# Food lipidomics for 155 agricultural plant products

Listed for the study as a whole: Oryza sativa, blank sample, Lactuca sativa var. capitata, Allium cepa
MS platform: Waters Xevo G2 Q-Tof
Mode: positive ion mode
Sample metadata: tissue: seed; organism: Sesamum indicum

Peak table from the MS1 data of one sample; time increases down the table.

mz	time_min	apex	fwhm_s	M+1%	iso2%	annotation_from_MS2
415.358	4.25	4.5e3	3	-	-
411.362	4.27	2.3e4	6	31	-
784.582	4.30	4.2e5	6	51	15
716.521	4.30	4.6e4	5	46	-	PE 34:2, C39H74NO8P [M+H]+
806.563	4.30	6.7e3	6	-	-
842.633	4.30	5.4e3	8	-	-
738.499	4.30	3.2e3	5	-	-
190.960	4.30	2.1e3	55	-	-
461.363	4.33	1.2e4	7	-	-
742.537	4.38	3.5e4	7	43	12	PE 36:3, C41H76NO8P [M+H]+
652.550	4.38	1.9e3	8	32	-
413.377	4.40	3.3e4	5	36	6
509.505	4.40	4.3e3	5	-	-
772.585	4.42	2.5e3	7	46	-
882.601	4.42	2.4e3	3	-	-
397.382	4.46	5.5e3	3	-	-
760.583	4.48	2.0e5	5	49	15	PC 34:1, C42H82NO8P [M+H]+
782.565	4.48	6.3e3	5	48	-
786.599	4.57	1.9e5	8	49	15	PC 36:2, C44H84NO8P [M+H]+
808.577	4.57	4.6e3	9	50	13
475.377	4.57	4.4e3	5	-	-
844.653	4.57	1.9e3	7	40	17
718.537	4.59	1.3e4	6	45	-	PE 34:1, C39H76NO8P [M+H]+
606.507	4.64	1.9e3	7	-	-
279.233	4.66	1.9e3	5	-	-
770.612	4.67	6.7e3	5	53	-
812.612	4.67	5.0e3	4	47	-
744.552	4.71	1.4e4	7	45	-
766.541	4.71	2.0e3	7	39	-
171.150	4.74	1.8e3	91	-	-
632.524	4.76	1.5e4	7	44	9	DG 36:5, C39H66O5 [M+NH4]+
637.470	4.77	1.8e3	6	-	-
188.959	4.78	2.1e3	95	-	-
537.534	4.83	6.2e4	4	40	8
595.587	4.83	6.6e3	4	39	15
392.287	4.89	2.5e3	14	-	-
171.150	4.89	2.0e3	9	-	-
788.615	4.92	5.8e4	6	51	15	PC 36:1, C44H86NO8P [M+H]+
420.318	4.92	2.0e3	14	-	-
608.523	4.92	8.4e3	8	47	9
609.534	4.93	3.5e3	8	-	-
149.934	4.93	2.0e3	9	-	-
279.233	4.96	2.7e3	6	-	-
814.622	4.96	2.6e3	4	-	-
750.627	4.98	1.9e3	12	-	-
623.525	5.00	2.3e3	9	-	-
634.540	5.06	5.7e5	9	42	11
617.514	5.06	3.2e4	7	45	9
599.503	5.06	3.2e4	5	29	-
675.565	5.06	2.3e4	9	47	-
639.496	5.06	2.0e4	11	44	10
655.470	5.06	8.8e3	10	34	18
648.558	5.06	6.6e3	12	46	12
662.569	5.06	2.8e3	9	44	-
723.415	5.06	1.9e3	6	38	65
814.629	5.09	9.0e3	6	58	18
704.586	5.09	1.7e3	11	69	-
121.122	5.14	1.8e3	8	-	-
584.526	5.17	3.1e3	4	-	-
772.586	5.18	3.2e3	5	49	-
251.185	5.18	1.8e3	29	15	-
663.454	5.23	2.9e4	6	49	13	C42H64O4P+
680.480	5.23	2.7e4	6	49	11	C42H67NO4P+
721.506	5.23	7.4e3	6	40	-
313.273	5.23	3.4e3	6	-	-
337.274	5.23	2.1e3	14	-	-
615.495	5.25	1.6e4	10	35	-
631.469	5.25	4.9e3	9	-	-
624.554	5.25	3.8e3	5	63	-
599.524	5.25	1.8e3	11	-	-
610.540	5.28	2.0e5	11	43	10	DG 34:2, C37H68O5 [M+NH4]+
593.514	5.28	6.0e3	13	30	-
565.566	5.31	5.6e4	7	39	9
575.504	5.31	3.7e4	7	47	11
651.570	5.31	9.3e3	12	48	-
650.575	5.37	5.9e3	14	-	-
706.600	5.37	1.9e3	13	-	-
636.556	5.40	5.4e5	11	44	12	DG 36:3, C39H70O5 [M+NH4]+
601.519	5.40	6.3e4	7	45	12
677.582	5.40	2.2e4	9	58	14	C41H77N2O5+
641.511	5.40	2.1e4	12	44	6
619.529	5.40	1.8e4	7	42	10
657.487	5.40	8.8e3	10	44	-
650.569	5.40	5.9e3	13	-	-
816.644	5.40	3.8e3	9	64	-
664.585	5.40	2.5e3	11	53	-
625.546	5.43	2.1e3	13	-	-
147.934	5.46	2.4e3	17	-	-
788.628	5.50	2.0e3	8	50	15
662.572	5.51	2.1e3	6	42	-
188.957	5.51	1.9e3	17	-	-
427.380	5.51	1.9e3	43	-	-
788.641	5.52	1.7e3	2	-	-
171.148	5.52	1.7e3	36	-	-
586.540	5.56	4.8e3	7	-	-
624.555	5.56	2.7e3	7	-	-
684.201	5.56	2.6e3	4	-	-
551.504	5.56	2.5e3	5	54	-
626.567	5.57	2.5e3	11	-	-
617.511	5.58	1.0e4	8	-	-
633.486	5.58	3.7e3	8	33	-
615.561	5.59	2.6e3	9	-	-
612.555	5.65	1.0e5	10	43	11	DG 34:1, C37H70O5 [M+NH4]+
577.518	5.65	3.2e4	5	42	10
595.531	5.65	4.6e3	9	-	-
618.514	5.65	4.2e3	10	-	-
653.582	5.67	5.9e3	9	46	-
339.289	5.67	3.5e3	8	18	-
621.544	5.73	7.6e3	10	41	13
652.583	5.73	4.8e3	14	-	-
638.571	5.75	2.7e5	11	46	12	DG 36:2, C39H72O5 [M+NH4]+
603.534	5.75	4.2e4	7	45	10	C39H71O4+
643.527	5.75	1.4e4	13	47	-
679.597	5.75	1.2e4	8	45	-	C41H79N2O5+
659.500	5.75	6.8e3	9	40	14
754.654	5.75	2.1e3	12	37	-
666.597	5.75	2.0e3	15	44	-
678.577	5.75	1.8e3	6	-	-
627.557	5.80	2.8e3	13	-	-
593.598	5.83	1.2e4	5	13	-
790.660	5.85	1.8e3	5	61	23
399.344	5.85	1.7e3	7	-	-
664.587	5.87	8.1e3	9	49	-
147.932	5.90	3.1e3	145	-	-
682.631	5.90	1.9e3	5	-	-
928.760	5.91	6.4e3	5	62	21
427.372	5.91	1.9e3	4	-	-
118.087	5.92	3.9e3	195	-	-
392.287	5.92	2.9e3	59	-	-
171.150	5.93	1.7e3	21	-	-
129.103	5.95	1.9e3	3	-	-
190.959	5.98	1.9e3	42	-	-
427.379	5.98	2.0e3	14	-	-
392.287	5.99	2.3e3	2	-	-
420.319	5.99	2.1e3	54	-	-
399.350	6.00	1.9e3	2	-	-
228.196	6.00	1.9e3	18	-	-
614.552	6.01	2.3e3	2	-	-
399.343	6.03	1.9e3	1	-	-
684.650	6.06	3.0e3	6	49	9
614.570	6.07	5.8e3	5	41	-
517.297	6.09	9.9e3	6	32	95
680.587	6.09	2.3e3	3	-	-
758.224	6.10	2.5e3	5	-	-
759.221	6.10	2.3e3	4	67	35
251.187	6.10	1.7e3	8	23	-
926.741	6.12	3.6e3	4	63	32
927.741	6.13	3.0e3	6	39	-
904.757	6.14	2.5e3	6	42	-
640.587	6.15	6.1e4	9	44	11	DG 36:1, C39H74O5 [M+NH4]+
645.543	6.15	7.9e3	9	44	10
661.517	6.15	2.6e3	9	37	-
623.558	6.15	2.1e3	7	-	-
605.551	6.17	1.6e4	5	44	8
681.614	6.17	3.8e3	4	42	-
654.591	6.17	1.7e3	6	-	-
856.702	6.18	7.0e3	6	68	17
399.348	6.20	1.7e3	14	-	-
251.186	6.20	1.6e3	8	-	-
930.773	6.23	5.9e3	5	55	-
392.288	6.24	3.0e3	23	-	-
830.681	6.24	1.9e3	7	-	-
932.782	6.27	2.0e3	9	-	-
671.557	6.31	2.0e3	10	-	-
228.197	6.31	1.7e3	22	-	-
666.602	6.33	1.5e4	9	40	-	DG 38:2, C41H76O5 [M+NH4]+
668.652	6.34	9.1e3	4	39	12
420.319	6.37	2.1e3	13	-	-
834.714	6.38	2.6e3	2	15	-
838.664	6.39	2.1e3	4	-	-
832.700	6.40	1.0e4	4	57	17
837.657	6.40	3.4e3	4	-	-
420.324	6.41	1.8e3	2	-	-
188.959	6.43	2.2e3	149	-	-
399.345	6.44	1.8e3	8	-	-
929.761	6.44	2.2e3	7	56	-
912.767	6.45	2.2e3	4	-	-
149.932	6.46	2.7e3	189	-	-
928.759	6.47	4.0e3	4	-	-
859.712	6.47	3.2e3	2	-	-
863.674	6.48	2.3e3	5	-	-
420.318	6.49	2.1e3	9	-	-
858.717	6.51	6.8e3	5	64	-
420.324	6.54	2.3e3	3	-	-
932.788	6.55	2.5e3	5	61	-
251.185	6.55	1.7e3	22	-	-
392.287	6.55	2.9e3	100	-	-
399.348	6.56	1.8e3	19	-	-
228.197	6.57	2.0e3	16	-	-
607.564	6.57	1.9e3	3	-	-
642.604	6.58	4.5e3	5	47	22
928.767	6.58	2.3e3	3	45	-
682.671	6.59	4.7e3	4	-	-
934.803	6.59	2.4e3	5	55	18
683.687	6.59	2.0e3	2	-	-
712.680	6.59	1.7e3	5	-	-
886.747	6.60	1.2e4	5	63	21
927.772	6.61	2.1e3	3	-	-
834.238	6.63	2.2e3	5	39	-
832.237	6.63	2.1e3	6	-	-
